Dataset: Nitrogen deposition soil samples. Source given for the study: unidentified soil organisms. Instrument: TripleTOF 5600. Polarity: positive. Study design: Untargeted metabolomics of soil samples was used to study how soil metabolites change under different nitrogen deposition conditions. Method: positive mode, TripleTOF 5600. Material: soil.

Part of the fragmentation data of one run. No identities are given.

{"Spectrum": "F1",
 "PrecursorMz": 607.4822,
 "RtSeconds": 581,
 "ions": [[93.069, 29], [95.086, 26], [105.067, 92], [133.065, 52], [165.094, 19], [210.189, 33], [298.262, 26], [313.309, 40], [589.452, 18], [589.511, 100]]}

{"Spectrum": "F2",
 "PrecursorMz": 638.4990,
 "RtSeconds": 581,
 "ions": [[291.191, 21], [313.272, 24], [313.291, 13], [356.374, 19], [603.446, 46], [603.480, 40], [620.528, 31], [620.588, 25], [620.629, 100], [638.499, 38]]}

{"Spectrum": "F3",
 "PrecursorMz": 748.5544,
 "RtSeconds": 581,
 "ions": [[386.336, 28], [402.353, 17], [550.483, 24], [666.604, 17], [667.602, 100], [685.619, 27], [703.613, 50], [704.601, 25], [704.630, 43], [748.547, 36]]}

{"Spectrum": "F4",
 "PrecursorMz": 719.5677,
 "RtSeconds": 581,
 "ions": [[356.303, 3], [384.328, 12], [385.333, 26], [401.352, 13], [402.356, 17], [665.599, 2], [666.600, 100], [684.611, 18], [702.623, 42], [719.577, 4]]}

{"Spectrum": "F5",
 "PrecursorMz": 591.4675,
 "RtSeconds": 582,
 "ions": [[95.089, 4], [123.116, 5], [310.309, 4], [319.222, 4], [555.434, 17], [573.459, 16], [573.493, 6], [574.271, 6], [574.286, 9], [591.470, 100]]}

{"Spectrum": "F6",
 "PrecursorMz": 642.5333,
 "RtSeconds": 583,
 "ions": [[105.071, 100], [313.270, 16], [385.296, 10], [579.500, 45], [589.469, 11], [589.492, 23], [607.484, 30], [625.406, 98], [625.513, 12], [642.540, 15]]}

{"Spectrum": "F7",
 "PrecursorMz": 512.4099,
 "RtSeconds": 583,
 "ions": [[80.051, 10], [101.060, 19], [307.292, 17], [459.389, 18], [459.411, 10], [477.362, 28], [477.440, 21], [495.379, 100], [495.409, 11], [512.415, 32]]}

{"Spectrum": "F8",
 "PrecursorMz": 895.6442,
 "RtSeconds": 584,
 "ions": [[134.977, 12], [195.035, 100], [401.340, 8], [401.358, 9], [441.301, 15], [665.574, 24], [665.619, 19], [683.602, 15], [701.518, 42], [701.619, 88]]}

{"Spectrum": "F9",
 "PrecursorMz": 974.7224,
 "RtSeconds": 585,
 "ions": [[329.242, 17], [453.429, 10], [589.544, 15], [615.482, 16], [637.455, 12], [704.638, 100], [877.712, 23], [885.643, 19], [903.669, 43], [939.700, 19]]}

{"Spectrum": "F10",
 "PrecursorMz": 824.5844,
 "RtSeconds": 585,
 "ions": [[289.222, 5], [423.359, 7], [429.298, 12], [487.382, 7], [491.334, 13], [771.530, 14], [789.554, 100], [805.513, 9], [805.545, 6], [824.579, 43]]}

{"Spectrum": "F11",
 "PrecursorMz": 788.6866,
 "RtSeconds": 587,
 "ions": [[359.187, 2], [360.323, 100], [451.352, 12], [451.380, 3], [491.268, 5], [735.571, 2], [753.556, 3], [769.479, 5], [769.510, 3], [788.692, 5]]}

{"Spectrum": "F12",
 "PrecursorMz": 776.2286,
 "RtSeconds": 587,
 "ions": [[281.053, 54], [341.022, 28], [355.069, 100], [371.102, 82], [429.088, 52], [429.373, 30], [445.119, 45], [503.108, 33], [741.183, 28], [776.230, 28]]}
